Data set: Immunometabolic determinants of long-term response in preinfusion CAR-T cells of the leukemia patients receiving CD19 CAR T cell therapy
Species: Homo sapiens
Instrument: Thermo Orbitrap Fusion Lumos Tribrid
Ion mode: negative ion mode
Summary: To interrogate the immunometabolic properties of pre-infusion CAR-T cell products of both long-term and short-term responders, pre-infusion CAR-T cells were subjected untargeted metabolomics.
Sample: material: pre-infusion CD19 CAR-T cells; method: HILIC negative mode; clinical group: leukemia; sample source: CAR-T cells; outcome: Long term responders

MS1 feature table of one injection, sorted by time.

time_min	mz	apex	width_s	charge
4.26	202.1023	8.7e4	4	-
4.26	474.9642	7.1e4	161	-
4.26	85.0065	3.8e4	6	-
4.27	202.0529	4.9e4	6	-
4.27	293.0028	3.8e4	168	-
4.27	115.0400	2.9e5	5	-
4.29	178.0510	9.0e4	32	-
4.29	202.0441	4.7e4	13	-
4.29	202.0347	3.2e4	10	-
4.30	202.0612	1.5e5	6	-
4.30	281.2486	3.3e4	97	-
4.30	235.9735	3.0e4	43	-
4.30	243.9676	2.9e4	25	-
4.31	234.9757	3.1e5	47	-
4.31	116.9344	7.0e4	5	-
4.31	135.0505	6.5e4	5	-
4.31	748.5290	4.0e4	11	-
4.31	746.5145	3.6e4	7	-
4.31	299.1498	3.2e4	94	-
4.31	259.1185	3.2e4	142	-
4.32	202.0643	3.2e5	48	-
4.33	202.0895	3.1e5	7	-
4.33	202.4745	9.7e4	10	-
4.33	112.9895	7.3e4	9	-
4.33	201.6872	5.4e4	8	-
4.35	722.5138	6.8e4	7	1
4.35	790.5609	6.8e4	8	-
4.36	121.0295	2.8e5	8	-
4.36	115.0400	2.8e5	2	-
4.36	94.9806	2.4e5	50	-
4.36	236.9711	1.1e5	48	-
4.36	231.9782	4.3e4	51	-
4.36	123.0874	2.9e4	40	-
4.37	202.0456	5.9e4	16	-
4.38	116.9344	6.2e4	7	-
4.38	202.0389	3.6e4	5	-
4.39	115.0400	2.9e5	4	-
4.39	202.0611	2.2e5	9	-
4.40	202.0542	1.2e5	3	-
4.40	202.1056	5.4e4	12	-
4.40	791.5640	3.6e4	7	-
4.40	199.1710	3.1e4	126	-
4.41	112.9876	1.0e5	13	-
4.43	121.0295	2.6e5	18	-
4.43	309.1708	4.2e4	104	-
4.43	237.9504	3.0e4	32	-
4.44	766.5392	3.9e4	9	1
4.44	764.5249	3.4e4	6	-
4.45	112.9992	2.7e5	22	-
4.46	202.0576	1.3e5	3	-
4.47	156.9908	6.3e4	67	-
4.47	219.9772	4.1e4	26	-
4.47	178.2922	3.2e4	10	-
4.48	326.1106	3.0e4	20	-
4.49	202.0995	9.2e4	5	-
4.50	116.9345	6.3e4	17	-
4.51	218.0065	3.1e4	31	-
4.52	112.9896	6.2e4	12	-
4.52	243.8992	1.0e5	21	-
4.53	245.8947	4.1e4	20	-
4.55	154.0986	6.4e4	65	-
4.56	202.0362	3.9e4	7	-
4.56	125.8999	2.9e4	27	-
4.60	243.0621	1.2e5	15	1
4.62	225.9266	3.7e4	19	-
4.63	248.0399	9.0e4	29	-
4.64	115.0401	2.5e5	5	-
4.64	197.0432	1.0e5	37	-
4.65	306.0578	1.2e5	10	-
4.66	220.0085	3.0e4	11	-
4.68	339.9273	4.4e4	31	-
4.70	92.0254	1.4e5	174	-
4.70	260.9967	3.4e4	142	-
4.71	121.0295	2.3e5	2	-
4.72	248.0799	3.3e4	4	-
4.74	121.0295	2.2e5	3	-
4.74	761.5823	1.4e5	3	1
4.74	687.5452	3.2e4	4	-
4.74	759.5668	2.9e4	3	-
4.75	202.0545	5.7e4	5	-
4.76	733.5507	3.1e4	3	-
4.77	425.1236	6.6e4	42	-
4.79	313.9309	7.1e4	18	-
4.79	500.2783	3.8e4	9	-
4.79	278.0004	3.7e4	18	-
4.80	165.0750	7.0e4	16	-
4.81	202.4754	4.5e4	9	-
4.81	436.2835	4.4e4	5	-
4.83	115.0400	2.5e5	10	-
4.83	193.0700	2.4e5	17	1
4.83	91.0302	1.3e5	67	-
4.84	235.9535	1.6e5	20	-
4.84	272.8831	5.9e4	16	-
4.85	248.0799	4.5e4	6	-
4.87	202.0896	2.3e5	14	-
4.88	112.9992	2.7e5	18	-
4.88	582.3779	8.2e4	3	-
4.88	202.0459	3.0e4	5	-
4.89	464.3147	4.1e4	4	-
4.90	480.3094	7.0e4	20	-
4.91	112.9992	2.7e5	3	-
4.91	554.3462	1.3e5	3	1
4.92	436.2832	3.6e4	3	-
4.93	115.0400	2.6e5	8	-
4.94	202.4732	4.6e4	8	-
4.96	302.0548	5.2e4	31	-
4.97	202.0455	3.3e4	9	-
4.99	335.9021	2.9e4	26	-
5.02	199.8504	1.0e5	10	1
5.03	243.8992	7.8e4	10	-
5.03	370.8687	4.4e4	13	-
5.03	452.2783	3.2e4	4	-
5.04	292.8914	2.1e5	10	-
5.04	334.9384	7.6e4	10	1
5.04	234.9214	6.7e4	12	-
5.04	398.1235	4.9e4	25	-
5.04	293.8909	4.1e4	10	-
5.04	201.6818	3.6e4	14	-
5.04	316.9816	3.5e4	12	-
5.05	202.4749	5.6e4	7	-
5.06	201.0260	5.1e4	30	-
5.06	280.9973	4.2e4	10	-
5.07	195.8554	1.7e5	10	-
5.07	233.9242	8.9e4	11	-
5.07	300.9680	7.3e4	15	-
5.07	257.9605	4.9e4	11	-
5.07	201.8485	4.7e4	9	-
5.07	245.8947	3.7e4	10	-
5.07	270.9257	2.9e4	13	-
5.08	196.9946	3.0e5	12	-
5.08	336.8985	1.2e5	31	1
5.08	314.9280	8.0e4	10	-
5.08	225.9266	3.2e4	9	-
5.08	178.9837	2.9e4	11	-
5.09	256.9609	3.2e5	12	-
5.09	197.8526	2.2e5	10	-
5.09	154.9474	1.7e5	15	-
5.09	310.9020	1.1e5	11	-
5.09	292.9457	7.4e4	13	-
5.09	173.9575	7.1e4	11	-
5.09	214.8797	6.7e4	9	-
5.09	236.9528	6.6e4	12	-
5.09	254.9609	6.2e4	9	-
5.09	174.9545	5.8e4	11	-
5.09	276.9315	5.4e4	25	-
5.09	232.9791	5.1e4	8	-
5.09	374.8947	4.0e4	10	-
5.09	258.9575	3.7e4	9	-
5.09	201.3521	3.2e4	19	-
5.09	288.8986	3.1e4	10	-
5.10	122.9758	2.9e5	65	-
5.10	166.1325	1.6e5	6	-
5.11	79.9573	3.6e4	10	-
5.12	187.8611	1.7e5	4	-
5.12	189.8580	8.5e4	4	-
5.12	216.8804	4.5e4	3	-
5.12	218.8765	3.6e4	6	-
5.13	115.0401	2.7e5	31	-
5.13	261.8922	2.6e5	3	-
5.13	194.9060	2.5e5	8	-
5.13	213.8796	2.4e5	2	-
5.13	174.8285	1.8e5	5	-
5.13	166.0180	1.2e5	6	-
5.13	315.8333	1.2e5	2	-
5.13	177.9031	1.2e5	3	-
5.13	317.8304	9.4e4	2	-
5.13	215.8767	8.6e4	3	-
5.13	169.8340	5.7e4	9	-
5.13	192.9587	5.2e4	4	-
5.13	303.0512	5.1e4	4	-
5.13	238.9127	5.0e4	9	-
5.13	167.8365	4.9e4	5	-
5.13	195.9062	3.8e4	9	-
5.13	217.0115	3.5e4	5	-
5.13	140.9863	3.5e4	14	-
5.13	198.9083	3.4e4	2	-
5.13	186.9335	2.9e4	12	-
5.14	219.8453	2.9e5	6	-
5.14	94.9250	2.5e5	2	-
5.14	221.8422	1.7e5	3	-
5.14	263.8893	1.5e5	5	-
5.14	119.9470	1.3e5	3	-
5.14	253.8267	1.2e5	5	-
5.14	256.8219	1.2e5	5	-
5.14	258.8189	1.1e5	5	-
5.14	171.8886	1.0e5	3	-
5.14	297.8690	7.6e4	5	-
5.14	232.8535	7.3e4	2	-
5.14	261.8131	7.2e4	5	-
5.14	299.8660	6.9e4	5	-
5.14	173.8857	5.6e4	3	-
5.14	196.8772	5.4e4	2	-
5.14	176.8259	4.6e4	5	-
5.14	121.9441	4.5e4	4	-
5.14	234.8506	4.5e4	4	-
5.14	203.0818	4.2e4	3	-
5.14	134.8653	3.9e4	9	-
5.14	173.9679	3.5e4	8	-
5.14	116.0506	2.9e4	3	-
5.15	260.0708	2.7e5	10	1
